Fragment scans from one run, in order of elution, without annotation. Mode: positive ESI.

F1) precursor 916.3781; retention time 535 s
strong (>30%): 568.3311 596.2031 850.3930 880.3660
medium (5-30%): 566.1540 772.4501 801.2070 862.1561 879.5681 881.5291 884.1470 897.4150 898.3051 906.9211

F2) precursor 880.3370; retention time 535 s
strong (>30%): 483.1341 568.2551 596.2550 862.2891
medium (5-30%): 285.1611 313.1181 484.2271 569.2140 597.3130 832.9110 846.5060 863.2900
weak (<5%): 766.3010 861.4991

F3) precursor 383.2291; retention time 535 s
strong (>30%): 286.1271
medium (5-30%): 116.0721 171.1011 173.1310 211.0801 287.1380
weak (<5%): 268.1581 296.0980 354.1741

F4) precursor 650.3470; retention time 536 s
strong (>30%): 383.1320 440.2010 535.2690 563.2841 632.2730
medium (5-30%): 286.1821 325.1681 365.2240 384.2031 422.1960 440.9801 536.3021 564.3130 633.2750

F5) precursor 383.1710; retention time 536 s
strong (>30%): 286.1190
medium (5-30%): 116.1201 171.0091 173.0861 268.1470 287.1431 296.0921
weak (<5%): 211.0281 280.0861

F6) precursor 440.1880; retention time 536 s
strong (>30%): 286.1400 325.1511 422.2540
medium (5-30%): 155.0351 170.9671 240.0510 268.0341 287.2471 297.1571 326.0060 383.2430 423.0650
weak (<5%): 228.1211 250.1670

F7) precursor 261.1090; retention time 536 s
strong (>30%): 195.0681 219.1171 233.1250
medium (5-30%): 218.1091 220.0310 234.0780 243.1091 246.1351
weak (<5%): 196.0951 206.1230 232.2101 244.0650

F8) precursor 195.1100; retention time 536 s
strong (>30%): 167.0471
medium (5-30%): 168.1041 185.1010 190.1071 191.1271
weak (<5%): 189.1310

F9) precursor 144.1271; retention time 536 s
strong (>30%): 117.1331
medium (5-30%): 115.8740 128.1280 139.0230

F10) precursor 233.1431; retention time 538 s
strong (>30%): 86.0651 120.1131 170.0891 187.1390 188.1190 215.1151
medium (5-30%): 68.0371 157.9830 171.1330 205.1110 216.1071
weak (<5%): 121.0631 188.9411 206.0990

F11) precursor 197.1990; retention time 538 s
strong (>30%): 129.1190 141.1151
medium (5-30%): 113.1341 152.0351

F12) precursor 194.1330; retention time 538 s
strong (>30%): 138.0821 165.0711 166.1041
medium (5-30%): 98.0971 137.1351 148.1501 149.1641 150.1601 164.1441 167.1051 175.1041 176.0910 179.0841
weak (<5%): 81.0971

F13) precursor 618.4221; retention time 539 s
strong (>30%): 568.8621 590.2731
medium (5-30%): 422.1481 521.2411 533.3041 591.2571 604.4241
weak (<5%): 268.1931 341.2470 463.1550 481.0911 519.1121 534.2161 561.1800

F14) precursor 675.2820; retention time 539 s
strong (>30%): 647.3010 657.2200
medium (5-30%): 560.2031 576.2881 578.2490 600.2731 606.1331 631.3580 639.2300 648.3041 656.2850 658.2211
weak (<5%): 228.1831 521.1710

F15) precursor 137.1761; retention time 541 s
strong (>30%): 82.0341 122.0881
medium (5-30%): 81.0850 96.0231 108.0620 120.1141 123.0891
weak (<5%): 83.0610 93.1131 107.0961

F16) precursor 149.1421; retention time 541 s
strong (>30%): 121.1231 134.0641
medium (5-30%): 67.0950 79.9920 94.1170 95.0840 106.0390 107.1420 120.0230 122.0861 130.9900 132.0511 135.0611
weak (<5%): 117.0540

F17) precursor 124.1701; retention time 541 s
strong (>30%): 109.1370
medium (5-30%): 81.1610 96.1220 104.0590

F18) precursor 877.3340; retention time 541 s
strong (>30%): 730.2831 849.3171
medium (5-30%): 387.1100 406.0821 415.2331 463.1681 640.2870 673.1280 850.3100
weak (<5%): 388.0471 435.1020 731.3780

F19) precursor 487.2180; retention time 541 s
strong (>30%): 313.1691 341.1841 398.1781
medium (5-30%): 242.0980 313.8671 342.1631 370.2160 469.1210
weak (<5%): 171.0610 246.1091 340.2021 380.1280 470.3720

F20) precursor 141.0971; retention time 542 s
strong (>30%): 113.0271
medium (5-30%): 84.0621 96.0141 124.1421

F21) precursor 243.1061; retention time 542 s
strong (>30%): 197.1611
medium (5-30%): 132.1071 225.0901

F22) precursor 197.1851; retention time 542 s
strong (>30%): 86.0911 129.1151 141.0511
medium (5-30%): 84.0881 113.1101 152.1701
weak (<5%): 154.9961 169.1970

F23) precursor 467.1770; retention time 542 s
strong (>30%): 243.1940 421.1951 422.0910 423.1091 438.1951 439.1691 440.1620 448.1741 449.1731 450.1341
medium (5-30%): 351.1461 396.0981 420.1890 432.1411

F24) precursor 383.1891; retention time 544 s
strong (>30%): 183.1431 211.1601 268.1190 311.2160
medium (5-30%): 184.1270 212.1201 269.1031 270.1071 286.0800 308.1761 312.2090 355.1820 365.1721
weak (<5%): 337.2270

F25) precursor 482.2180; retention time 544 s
strong (>30%): 337.1641 365.1781 436.2151 454.2600 464.1981
medium (5-30%): 167.1540 211.2200 338.1981 366.2250 369.0910 383.1641 437.2151 455.2231 465.2081

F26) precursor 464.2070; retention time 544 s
strong (>30%): 351.1261 436.2111
medium (5-30%): 277.0921 323.1731 365.1860 367.1880 391.2090 392.1230 395.1530 396.0751 419.2451 437.2090 446.1471 447.1400

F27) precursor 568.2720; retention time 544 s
strong (>30%): 286.2010 493.2681 494.1320 540.1761 549.2211 550.3231
medium (5-30%): 343.1901 465.2671 522.2141 523.2510 524.2640 531.1841 539.2430 551.1970

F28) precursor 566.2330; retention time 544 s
strong (>30%): 523.2601 547.2761 548.1771 549.2170
medium (5-30%): 421.2910 452.3000 454.0881 485.3501 491.1941 501.1390 522.2360 537.2380 538.2850 557.8080

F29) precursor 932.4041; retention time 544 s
strong (>30%): 495.2070 496.2931 552.3071 762.3600 763.2791
medium (5-30%): 382.1740 438.1780 553.2240 675.3791 703.2651 721.3221 765.1190 819.3611 915.2950

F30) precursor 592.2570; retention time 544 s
strong (>30%): 525.2200 555.2421 573.2961 574.3221 575.1250
medium (5-30%): 250.0050 448.1281 477.6541 491.3981 534.6931 556.2160 563.2820 564.2801 565.0140

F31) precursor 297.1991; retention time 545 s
strong (>30%): 168.1471 252.1161 253.0911
medium (5-30%): 130.0311 169.1061 224.1180 225.1311 236.1171 251.1361 254.0310 269.1201 270.1641 279.1541 280.1241

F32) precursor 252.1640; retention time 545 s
strong (>30%): 224.1731 234.1471
medium (5-30%): 168.0921 210.1291 223.2381 225.1051 235.1051
weak (<5%): 84.0591 169.0371 182.2131 196.1271 208.1510 209.1451 222.1341

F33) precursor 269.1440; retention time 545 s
strong (>30%): 206.1021 224.1830 241.1301 251.1801 252.1451
medium (5-30%): 177.0551 186.1421 196.1491 207.0620 225.1540 239.1311 242.1171 253.0720
weak (<5%): 137.1121

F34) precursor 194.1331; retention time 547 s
strong (>30%): 138.0901 165.1131 166.1631
medium (5-30%): 86.0540 98.1150 148.0411 150.0330 167.0920 174.9800 175.9641 176.9781 189.0401 190.0751
weak (<5%): 95.9970

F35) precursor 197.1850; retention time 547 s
strong (>30%): 86.1001 129.0541 141.0641
medium (5-30%): 84.0031 113.0801 152.1331

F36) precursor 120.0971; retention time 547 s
strong (>30%): 93.0670 103.0200
medium (5-30%): 92.0620 112.9630
weak (<5%): 78.8750

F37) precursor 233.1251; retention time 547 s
strong (>30%): 86.0271 120.0551 170.1081 188.1050
medium (5-30%): 173.0761 187.1341 203.1031 204.0771 205.1400 215.1861 216.0341
weak (<5%): 67.9610 144.1051 161.9661

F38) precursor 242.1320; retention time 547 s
strong (>30%): 122.0931 214.1210 215.0831
medium (5-30%): 120.0611 121.1151 186.1380 187.1311 196.1161 200.0460 211.1251 224.2711 225.1240
weak (<5%): 123.1220 197.1641

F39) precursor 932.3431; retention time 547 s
strong (>30%): 495.2121 552.2950 762.3491
medium (5-30%): 382.2201 496.1960 551.4811 553.2261 703.2560 721.2571 722.2380 763.3060 819.3450 820.5220 914.3851

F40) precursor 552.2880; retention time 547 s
strong (>30%): 212.1511 382.2041 534.1960 535.3370
medium (5-30%): 248.1550 266.1851 269.1100 383.1561 438.0700 439.0441 451.8331 495.3130 496.3860 515.5090

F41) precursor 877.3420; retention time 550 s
strong (>30%): 849.3490
medium (5-30%): 387.2411 463.1481 560.2731 730.2761 850.3480 859.3661
weak (<5%): 406.1660 415.3390 464.1091 640.3500

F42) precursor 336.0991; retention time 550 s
strong (>30%): 143.0851 171.0861 223.1461
medium (5-30%): 120.0701 166.0111 189.1010 318.1331
weak (<5%): 239.2570

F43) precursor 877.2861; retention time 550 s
strong (>30%): 849.3190
medium (5-30%): 387.2601 415.2870 463.2171 730.3210 850.4131
weak (<5%): 640.0701 731.3641

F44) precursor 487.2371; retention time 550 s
strong (>30%): 242.0311 313.2491 341.1581
medium (5-30%): 314.0660 341.9991 370.2381 398.2231 469.2010
weak (<5%): 317.0200 353.1350 441.3031

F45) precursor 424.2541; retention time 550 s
strong (>30%): 396.2350 406.2190
medium (5-30%): 254.1240 379.2251 397.2420 407.2310
weak (<5%): 172.0891 378.1900

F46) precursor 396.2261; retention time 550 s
strong (>30%): 172.1181 311.1400 322.1391 378.2601 379.2710
medium (5-30%): 195.1410 223.0730 225.2121 226.1620 242.1750 282.2081 283.2411 294.1941 380.1711

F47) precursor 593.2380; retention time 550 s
strong (>30%): 527.1730 557.2551 574.1851 575.2401 576.2570
medium (5-30%): 466.1230 478.4821 479.7740 481.1671 526.2010 528.0801 545.2601 556.1910 558.1620

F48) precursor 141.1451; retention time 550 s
strong (>30%): 113.0301 124.1151
medium (5-30%): 84.0131
weak (<5%): 70.0460 96.0281

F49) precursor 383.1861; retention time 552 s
strong (>30%): 286.1601
medium (5-30%): 171.0421 173.1090 211.1851 287.1310 296.0940
weak (<5%): 116.1431 268.0170

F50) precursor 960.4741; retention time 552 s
strong (>30%): 790.3411 942.1860 943.1750
medium (5-30%): 383.1800 440.2170 657.4481 791.2470 845.3430 846.2510 887.9431 924.2550 925.3260 930.4360 931.4230

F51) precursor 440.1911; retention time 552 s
strong (>30%): 286.1510 325.0810 422.2121
medium (5-30%): 268.1461 287.1811 325.9720 383.1230 423.1140
weak (<5%): 127.1581 155.0210 173.1170 240.2461 250.0670

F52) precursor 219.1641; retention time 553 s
strong (>30%): 191.1801
medium (5-30%): 148.0421 192.1101
weak (<5%): 84.0751 149.0741

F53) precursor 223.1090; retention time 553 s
strong (>30%): 167.0511
medium (5-30%): 168.0111 185.0501 194.2451 195.1191 205.1331 206.0891
weak (<5%): 196.0600 204.1631 207.1400 213.0890 219.1010

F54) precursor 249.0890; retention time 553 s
strong (>30%): 193.0561 206.1721 207.1160 220.1121 221.0981
medium (5-30%): 134.1311 167.1081 194.0631 195.0951 208.0291 219.0861 222.1191 223.0770 232.1281

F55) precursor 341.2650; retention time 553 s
strong (>30%): 267.1871
medium (5-30%): 239.1901 270.1811 324.2040
weak (<5%): 256.1500 268.2910

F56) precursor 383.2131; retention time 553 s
strong (>30%): 183.1281 211.1631 268.1291 286.1240 311.1801
medium (5-30%): 184.1690 185.1490 212.1311 269.0720 270.0930 287.1230 308.2231 355.1111 355.9250

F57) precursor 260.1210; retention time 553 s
strong (>30%): 214.1081 242.0921
medium (5-30%): 215.0900
weak (<5%): 243.0650

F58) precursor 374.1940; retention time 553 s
strong (>30%): 328.1310 346.1741 347.1260 355.1551 356.1331 357.1021
medium (5-30%): 225.2690 314.1541 326.1071 327.0941 329.0890 330.1721 344.1781 345.1511

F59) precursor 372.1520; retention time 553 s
strong (>30%): 325.1241 327.1001 329.1301 345.0580 354.1181 355.0831
medium (5-30%): 243.2280 285.1131 311.0741 326.0811 327.9821 342.1280 343.2381 344.2641

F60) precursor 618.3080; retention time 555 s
strong (>30%): 422.2021 590.2521
medium (5-30%): 337.1971 519.2131 568.9341 589.5041
weak (<5%): 365.1721 591.2870 600.3251

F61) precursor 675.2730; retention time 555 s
strong (>30%): 647.2651 657.1791
medium (5-30%): 268.1200 560.3051 576.1901 577.3871 578.2371 579.1650 600.1641 618.1810 631.3411 648.2261 656.3210 658.2241

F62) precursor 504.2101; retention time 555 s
strong (>30%): 476.1790 486.1761
medium (5-30%): 278.3491 293.7601 334.1031 339.1410 429.2370 458.1421 459.2170 475.1640 487.1481
weak (<5%): 273.0921 375.1020 401.1790

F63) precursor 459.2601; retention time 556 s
strong (>30%): 133.0711 177.1581 221.0921 265.1481 309.1620 353.1790 371.2420 415.2321
medium (5-30%): 175.1461 239.1591 283.1431 327.1991 397.1681 441.2920

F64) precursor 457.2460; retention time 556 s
strong (>30%): 412.1670 429.1320 430.0781 438.1000 439.1931 440.1620
medium (5-30%): 367.1960 387.1811 399.7610 409.1731 411.1960 421.1081 422.0421 448.1630

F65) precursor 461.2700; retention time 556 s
strong (>30%): 133.0100 177.0990 178.0770 221.0941 266.1831 310.1761 354.2521 372.1471 416.2050 442.2610
medium (5-30%): 134.0790 264.9891 309.2150 353.2190

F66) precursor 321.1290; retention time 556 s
strong (>30%): 266.0700 303.0830 304.1080
medium (5-30%): 267.0070 275.1790 277.1210 291.1031
weak (<5%): 167.0611 169.0610 195.0341 276.1110 285.1481 293.1590

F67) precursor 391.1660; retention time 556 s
strong (>30%): 343.1981 373.1041
medium (5-30%): 233.1741 261.0680 270.1150 277.1991 312.1270 330.1190 344.1590 362.1611 363.1860 364.1120 372.1351 374.1811

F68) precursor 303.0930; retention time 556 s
strong (>30%): 167.0621 169.1521 275.0691 285.1750
medium (5-30%): 134.9760 195.1251 261.0140 273.1940 274.1041 276.0491 286.0360
weak (<5%): 170.1510 185.0560 288.0980

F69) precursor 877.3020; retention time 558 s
strong (>30%): 730.3110 849.3951
medium (5-30%): 387.2200 415.1800 463.1960 640.2731 850.3990
weak (<5%): 406.2711 560.2521 731.2661

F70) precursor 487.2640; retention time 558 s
strong (>30%): 313.1270 341.1320
medium (5-30%): 171.0491 242.0710 342.0461 398.1931 469.2310
weak (<5%): 243.0651 370.1600 470.1441

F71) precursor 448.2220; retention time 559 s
strong (>30%): 277.1320 379.1320 420.2141
medium (5-30%): 195.0631 278.0901 294.1580 334.1561 351.1501 363.1851 380.1721 391.1900 402.1620 421.2081 430.2141

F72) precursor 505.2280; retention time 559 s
strong (>30%): 477.2261 487.2201
medium (5-30%): 380.1691 406.1261 407.1610 408.1721 432.2331 436.2061 448.2021 460.2180 478.2080 486.1611 488.1571
weak (<5%): 409.1920

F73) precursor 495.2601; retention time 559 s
strong (>30%): 381.1571 477.2431
medium (5-30%): 299.0710 323.2551 324.0791 341.1931 369.1931 380.0701 382.0921 420.1571 426.2500 451.2271 478.2161 479.1660

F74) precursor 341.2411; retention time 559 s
strong (>30%): 267.2231
medium (5-30%): 239.1871 256.0700 270.1660 324.1620
weak (<5%): 268.0921

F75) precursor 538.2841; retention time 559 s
strong (>30%): 472.0891 492.8040 502.2780 510.3411 519.1111 520.2601 521.2891
medium (5-30%): 424.1210 466.3701 473.2941 476.2050 494.2671 508.2130 509.1510

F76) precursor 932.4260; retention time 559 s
strong (>30%): 495.2531 496.2771 552.2491 762.3981
medium (5-30%): 382.0950 551.2080 553.1091 703.4581 704.3300 721.3041 722.2660 763.4391 896.3021 914.3140

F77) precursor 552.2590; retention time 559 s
strong (>30%): 212.1961 382.2201
medium (5-30%): 213.1611 266.1611 383.1230 438.3491 495.2841 496.2480 516.4711 534.1431 535.2250
weak (<5%): 269.0530 341.1280 365.0961

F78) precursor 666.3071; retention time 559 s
strong (>30%): 381.2050 591.2280 638.2411 648.2830
medium (5-30%): 353.1080 478.2780 494.1521 496.1971 535.1590 553.1151 592.3391 620.2660 639.2090 649.3011

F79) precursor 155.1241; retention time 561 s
strong (>30%): 58.0430 70.0121 138.0831
medium (5-30%): 96.1170 97.0240 112.9751 137.0881
weak (<5%): 94.0631 98.0771 111.0921 139.0830 150.0891

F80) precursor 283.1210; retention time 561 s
strong (>30%): 235.0721 239.1060
medium (5-30%): 170.0741 200.0821 211.1041 223.1151 228.0671 236.1451 240.0130 247.0541 254.1330 256.1121 265.1090 267.1331

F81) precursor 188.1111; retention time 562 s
strong (>30%): 91.0700 110.0831 160.1481
medium (5-30%): 96.1271 143.0530 145.0920 161.0491 170.2151 171.0711 172.0781
weak (<5%): 82.0431 97.0941 129.1081

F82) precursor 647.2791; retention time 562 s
strong (>30%): 439.1021 493.2310 536.2220 602.2671 629.3141 630.1940
medium (5-30%): 379.1971 392.2421 534.1711 537.2300 550.2280 576.2341 590.2610 618.3330

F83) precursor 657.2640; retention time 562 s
strong (>30%): 439.2111 560.2061 588.2080 629.2820 630.3060 639.2450
medium (5-30%): 440.1250 520.1610 544.1700 561.1940 611.2830 612.2711 638.2801 640.3021

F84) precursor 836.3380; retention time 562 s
strong (>30%): 399.1700 456.1441 666.2960
medium (5-30%): 286.1591 381.1761 400.2240 438.1880 457.1320 551.2290 667.2971 721.3051 722.2711 723.3481 739.3101

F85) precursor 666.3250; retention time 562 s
strong (>30%): 381.1960 399.1750 456.2220 591.2930 648.2560
medium (5-30%): 286.1360 353.1611 457.1511 535.1860 551.2310 579.2250 638.2101 639.3911 649.2870

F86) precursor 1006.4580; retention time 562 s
strong (>30%): 836.3260 837.3441
medium (5-30%): 399.1081 456.2141 608.1011 626.2610 666.3181 721.2651 818.1301 891.4261 978.4310 979.3141 988.4521 989.3600

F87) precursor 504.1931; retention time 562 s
strong (>30%): 486.2381
medium (5-30%): 318.1781 334.1501 339.1481 429.2681 458.1131 476.2731 487.2761
weak (<5%): 401.1341 459.1220

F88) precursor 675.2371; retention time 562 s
strong (>30%): 647.2551 648.2801 657.2761 658.2791
medium (5-30%): 491.1870 493.2700 561.1790 576.1531 577.1721 578.1850 579.2250 632.1251 656.3290 665.4951

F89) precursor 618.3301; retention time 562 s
strong (>30%): 568.7551 590.2671
medium (5-30%): 365.1140 422.2040 450.1841 452.0921 519.2110 569.7881 591.2961 599.1871 600.2501 601.0920 608.7491
weak (<5%): 482.5001

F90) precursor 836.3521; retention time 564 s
strong (>30%): 399.1871 456.1811 666.3060
medium (5-30%): 286.1651 400.1170 438.1641 457.1270 551.2620 667.3091 721.2271 722.2980 723.3671 739.2701 818.4070

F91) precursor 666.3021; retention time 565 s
strong (>30%): 591.2531 638.3051 648.3080
medium (5-30%): 353.1330 381.2061 399.2121 456.1410 478.2531 496.2581 553.1661 563.2991 592.3981 620.2280 649.3940

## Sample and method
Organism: Trichophyton erinacei
Mass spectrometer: Orbitrap Fusion
Study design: Culture broth extracts of the dermatophyte Trichophyton erinacei type strain were profiled by LC-MS and molecular networking to detect beta-lactam antibiotics. A pure penicillin G standard was run for comparison.
Run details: medium: Sabouraud dextrose broth; material: culture broth extract; extract: HP-20 resin, acetone eluate; strain: IMI 101051
Title: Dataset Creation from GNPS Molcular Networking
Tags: Hedgehog, Trichophyton, Benzylpenicillin
